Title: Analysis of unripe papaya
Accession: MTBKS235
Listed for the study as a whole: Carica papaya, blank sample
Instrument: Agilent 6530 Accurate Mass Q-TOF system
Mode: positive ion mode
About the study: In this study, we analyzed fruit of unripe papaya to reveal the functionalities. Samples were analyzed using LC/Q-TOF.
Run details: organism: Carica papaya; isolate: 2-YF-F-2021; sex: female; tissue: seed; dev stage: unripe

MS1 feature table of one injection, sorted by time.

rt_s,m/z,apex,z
202,202.998,1.6e3,-
202,133.062,1.7e3,-
203,143.000,2.3e3,-
203,182.979,1.7e3,-
204,152.037,1.2e3,-
206,202.998,1.5e3,-
207,153.035,1.3e3,-
207,261.142,1.3e3,-
208,128.950,1.4e3,-
209,146.079,2.6e3,-
210,128.068,1.2e3,-
211,217.018,1.2e3,-
212,138.053,1.2e3,-
212,152.035,1.4e3,-
212,182.974,1.2e3,-
214,355.083,1.8e3,1
214,269.100,1.3e3,-
214,282.117,1.5e3,-
214,158.002,1.8e3,-
215,163.034,2.0e3,-
216,128.952,1.5e3,-
216,140.954,1.2e3,-
216,309.092,2.5e3,-
216,203.137,1.5e3,-
216,153.948,1.5e3,-
217,129.019,1.5e3,-
217,175.974,1.2e3,-
217,223.986,1.2e3,-
218,203.135,1.7e3,-
218,202.998,1.5e3,-
219,203.138,1.5e3,-
220,189.123,1.2e3,-
221,153.031,1.2e3,-
223,182.980,1.6e3,-
224,133.061,1.3e3,-
224,182.975,1.6e3,-
226,140.954,1.2e3,-
227,182.977,1.7e3,-
227,152.033,1.5e3,-
228,202.998,1.4e3,-
231,169.050,1.2e3,-
231,158.000,2.2e3,-
232,272.181,1.4e3,-
235,116.069,3.3e3,-
236,84.044,1.3e3,-
236,202.997,1.5e3,-
236,128.954,1.2e3,-
236,152.032,1.2e3,-
240,152.035,1.3e3,-
244,157.998,1.8e3,-
244,128.951,1.5e3,-
244,129.021,1.3e3,-
246,128.023,1.4e3,-
247,223.986,1.4e3,-
247,175.974,1.5e3,-
247,182.977,1.6e3,-
248,128.025,1.4e3,-
248,129.018,1.2e3,-
249,158.000,2.1e3,-
250,182.977,1.8e3,-
250,270.134,1.7e3,-
252,128.950,1.7e3,-
255,180.136,2.3e3,-
255,140.953,1.2e3,-
256,129.019,1.2e3,-
256,130.084,1.2e3,-
258,223.985,1.3e3,-
259,152.036,1.4e3,-
261,153.033,1.4e3,-
262,270.131,1.7e3,-
263,152.033,1.4e3,-
264,129.020,1.3e3,-
264,130.965,1.9e3,-
264,270.132,1.4e3,-
266,151.948,2.1e3,-
266,153.948,1.5e3,-
266,303.068,1.2e3,-
267,186.955,1.3e3,-
267,182.980,1.6e3,-
267,223.987,1.2e3,-
268,128.952,1.4e3,-
268,217.152,2.0e3,-
269,128.950,1.4e3,-
269,223.986,1.2e3,-
270,152.035,1.3e3,-
271,270.131,1.6e3,-
273,158.000,2.2e3,-
273,145.048,1.4e3,-
276,182.978,1.7e3,-
277,228.157,3.4e3,-
280,182.976,1.6e3,-
280,128.951,1.4e3,-
283,129.021,1.3e3,-
286,152.035,1.5e3,-
287,153.031,1.2e3,-
287,152.036,1.4e3,-
289,96.961,1.7e3,-
290,182.978,1.7e3,-
291,129.021,1.3e3,-
292,223.986,1.3e3,-
292,222.041,3.3e3,-
296,153.031,1.4e3,-
297,128.951,1.6e3,-
297,318.115,1.7e3,-
298,121.029,1.8e3,-
298,385.040,1.6e3,-
298,182.546,1.6e3,-
298,370.066,1.6e3,-
299,371.061,1.2e3,-
299,190.535,1.4e3,-
299,129.020,1.3e3,-
299,170.029,1.3e3,-
300,199.041,1.4e3,-
301,182.978,1.7e3,-
303,158.001,2.0e3,-
303,121.029,1.7e3,-
304,153.032,1.3e3,-
305,223.986,1.2e3,-
307,182.978,1.8e3,-
308,129.020,1.3e3,-
309,158.000,2.0e3,-
311,229.159,1.9e3,-
312,272.183,2.7e3,-
313,128.951,1.4e3,-
316,130.964,1.8e3,-
316,229.164,1.2e3,-
316,175.976,1.2e3,-
318,112.006,2.8e3,-
318,129.020,1.2e3,-
322,143.000,2.7e3,-
323,96.961,1.8e3,-
323,158.001,1.8e3,-
324,152.036,1.6e3,-
324,129.021,1.3e3,-
325,128.024,1.6e3,-
325,175.976,1.2e3,-
326,158.001,1.8e3,-
326,223.987,1.4e3,-
326,140.955,1.2e3,-
326,153.032,1.2e3,-
328,195.121,1.8e3,-
328,139.965,1.2e3,-
328,166.188,3.2e3,-
328,149.056,1.2e3,-
329,182.981,1.9e3,-
329,169.050,1.2e3,-
331,168.088,1.7e3,-
332,149.057,1.4e3,-
332,131.049,2.0e3,-
332,158.003,1.9e3,-
332,195.122,1.5e3,-
334,328.138,1.3e3,-
335,182.981,1.8e3,-
335,128.952,1.5e3,-
335,153.948,1.5e3,-
335,182.978,1.7e3,-
336,153.950,1.2e3,-
337,223.991,1.2e3,-
338,128.026,1.5e3,-
339,143.000,2.5e3,-
339,158.005,1.8e3,-
339,152.037,1.4e3,-
339,223.988,1.3e3,-
340,130.965,2.0e3,-
342,153.947,1.2e3,-
342,223.985,1.4e3,-
344,180.136,1.2e3,-
344,153.950,1.4e3,-
345,182.979,2.0e3,-
347,182.976,1.7e3,-
349,128.025,1.4e3,-
350,182.980,1.6e3,-
350,153.948,1.3e3,-
352,128.951,1.4e3,-
353,140.958,1.3e3,-
353,153.948,1.4e3,-
354,153.033,1.2e3,-
358,128.024,1.3e3,-
358,185.065,1.2e3,-
358,152.035,1.6e3,-
358,128.952,1.2e3,-
360,182.978,1.7e3,-
360,223.989,1.2e3,-
361,182.977,1.7e3,-
362,129.022,1.3e3,-
364,122.964,1.9e3,-
366,182.979,1.6e3,-
367,96.961,1.9e3,-
368,153.949,1.4e3,-
368,223.986,1.2e3,-
370,129.020,1.3e3,-
372,143.000,2.7e3,-
374,223.985,1.4e3,-
374,152.037,1.6e3,-
374,128.953,1.2e3,-
375,153.033,1.2e3,-
375,128.950,1.5e3,-
376,133.065,1.2e3,-
379,158.000,1.9e3,-
380,186.955,1.2e3,-
381,133.066,1.4e3,-
381,128.951,1.4e3,-
381,153.031,1.2e3,-
382,223.989,1.2e3,-
382,185.063,1.2e3,-
383,182.977,1.9e3,-
386,130.965,1.8e3,-
387,158.000,2.0e3,-
387,182.974,1.4e3,-
387,223.987,1.3e3,-
387,140.954,1.2e3,-
388,182.978,1.7e3,-
389,152.035,1.5e3,-
390,220.116,2.9e3,-
390,924.008,1.4e3,-
391,182.978,1.9e3,-
391,128.954,1.5e3,-
391,152.037,1.4e3,-
392,151.949,2.3e3,-
392,130.968,1.5e3,-
395,175.976,1.2e3,-
395,129.024,1.3e3,-
396,153.948,1.5e3,-
398,129.024,1.4e3,-
399,182.980,1.8e3,-
400,158.002,1.8e3,-
403,116.053,1.4e3,-
404,128.951,1.4e3,-
406,223.988,1.4e3,-
407,143.002,2.3e3,-
409,128.024,1.6e3,-
409,232.978,1.4e3,-
409,182.979,1.6e3,-
411,185.062,1.2e3,-
414,129.021,1.4e3,-
414,182.980,1.6e3,-
416,223.986,1.5e3,-
418,140.954,1.6e3,-
418,219.131,1.3e3,-
418,140.955,1.2e3,-
418,158.000,2.1e3,-
418,128.949,1.2e3,-
419,182.977,1.8e3,-
420,153.032,1.4e3,-
423,223.988,1.5e3,-
424,130.965,1.9e3,-
424,128.953,1.5e3,-
424,185.063,1.2e3,-
426,223.984,1.3e3,-
427,182.979,1.7e3,-
431,128.950,1.6e3,-
434,223.986,1.2e3,-
435,129.020,1.3e3,-
436,182.977,1.9e3,-
437,140.955,1.2e3,-
439,158.000,1.9e3,-
441,153.947,1.8e3,-
442,153.031,1.4e3,-
442,223.987,1.4e3,-
445,129.021,1.4e3,-
447,182.977,1.6e3,-
448,175.975,1.3e3,-
448,158.000,2.0e3,-
449,152.035,1.8e3,-
452,133.065,1.4e3,-
455,232.978,1.4e3,-
456,140.955,1.4e3,-
459,129.020,1.7e3,-
459,232.977,1.6e3,-
460,182.977,1.8e3,-
463,142.960,1.2e3,-
466,158.002,1.4e3,-
467,182.978,1.9e3,-
468,158.000,1.9e3,-
469,133.066,1.2e3,-
470,140.953,1.4e3,-
473,66.019,1.4e3,-
474,182.980,1.7e3,-
474,130.965,1.8e3,-
475,116.052,1.4e3,-
475,130.964,1.4e3,-
476,185.064,1.2e3,-
476,152.034,1.2e3,-
477,157.999,1.9e3,-
478,143.000,2.9e3,-
479,140.954,1.2e3,-
481,182.976,1.6e3,-
481,129.023,1.3e3,-
481,128.954,1.3e3,-
485,182.977,1.8e3,-
485,611.135,1.4e3,-
487,153.032,1.2e3,-
490,153.948,1.6e3,-
490,140.952,1.2e3,-
491,128.950,1.4e3,-
491,116.052,1.2e3,-
492,182.980,1.8e3,-
492,203.137,1.2e3,-
493,223.987,1.3e3,-
494,175.975,1.2e3,-
495,153.031,1.2e3,-
496,182.979,2.0e3,-
496,139.963,1.3e3,-
497,129.021,1.4e3,-
497,152.036,1.5e3,-
499,153.031,1.2e3,-
500,175.974,1.2e3,-
500,140.956,1.3e3,-
500,264.133,1.4e3,-
502,68.982,1.4e3,-
504,149.043,1.5e3,-
505,140.956,1.2e3,-
506,128.951,1.6e3,-
506,116.053,1.2e3,-
506,153.031,1.2e3,-
507,140.955,1.2e3,-
510,152.035,1.7e3,-
510,153.032,1.4e3,-
511,157.999,2.2e3,-
511,185.063,1.2e3,-
512,96.961,1.8e3,-
513,175.976,1.3e3,-
514,223.987,1.3e3,-
515,158.000,2.1e3,-
516,182.978,2.0e3,-
517,133.066,1.3e3,-
518,129.020,1.3e3,-
518,128.022,1.2e3,-
520,175.975,1.5e3,-
521,133.066,1.3e3,-
523,182.978,2.0e3,-
523,152.036,1.6e3,-
524,223.986,1.3e3,-
526,140.955,1.4e3,-
527,128.950,1.5e3,-
528,122.963,2.0e3,-
528,152.038,1.3e3,-
528,129.021,1.3e3,-
529,153.032,1.2e3,-
531,140.953,1.3e3,-
531,232.978,1.2e3,-
531,140.956,1.3e3,-
532,157.997,1.8e3,-
533,348.125,3.4e3,1
534,128.950,1.2e3,-
534,153.948,1.7e3,-
534,149.043,1.2e3,-
537,504.999,3.2e3,-
537,435.025,1.4e3,-
537,450.022,1.4e3,-
537,231.039,1.2e3,-
537,860.094,2.4e3,-
538,449.005,1.9e3,-
538,171.048,1.2e3,-
538,330.241,2.6e3,-
538,522.016,1.4e3,-
539,475.048,3.2e3,-
539,384.015,2.5e3,1
539,859.098,2.4e3,-
539,143.009,1.2e3,-
539,506.040,3.2e3,-
539,116.052,1.4e3,-
539,135.061,1.2e3,-
539,764.114,1.2e3,-
539,450.022,1.7e3,-
539,387.997,1.4e3,-
539,507.026,1.4e3,-
540,474.051,3.3e3,-
540,492.064,2.8e3,1
540,772.992,1.8e3,-
540,117.057,1.6e3,-
540,489.027,2.8e3,-
540,491.065,2.8e3,-
540,411.057,1.4e3,-
540,135.024,1.2e3,-
541,763.113,2.4e3,-
541,762.117,2.7e3,-
541,777.089,1.6e3,1
541,171.046,1.5e3,-
541,145.047,1.8e3,-
541,352.078,3.1e3,-
541,427.081,1.2e3,-
542,874.074,2.3e3,-
542,152.049,1.9e3,-
542,171.045,1.7e3,-
542,231.042,1.4e3,-
542,491.065,2.8e3,-
542,890.046,1.7e3,-
543,450.024,1.7e3,-
543,116.054,1.2e3,-
543,118.064,1.2e3,-
544,463.973,3.5e3,-
545,449.005,1.8e3,-
545,143.008,1.2e3,-
545,354.059,1.4e3,-
546,450.017,2.1e3,-
546,368.053,1.4e3,-
546,116.051,1.3e3,-
548,135.061,1.2e3,-
550,354.057,1.2e3,-
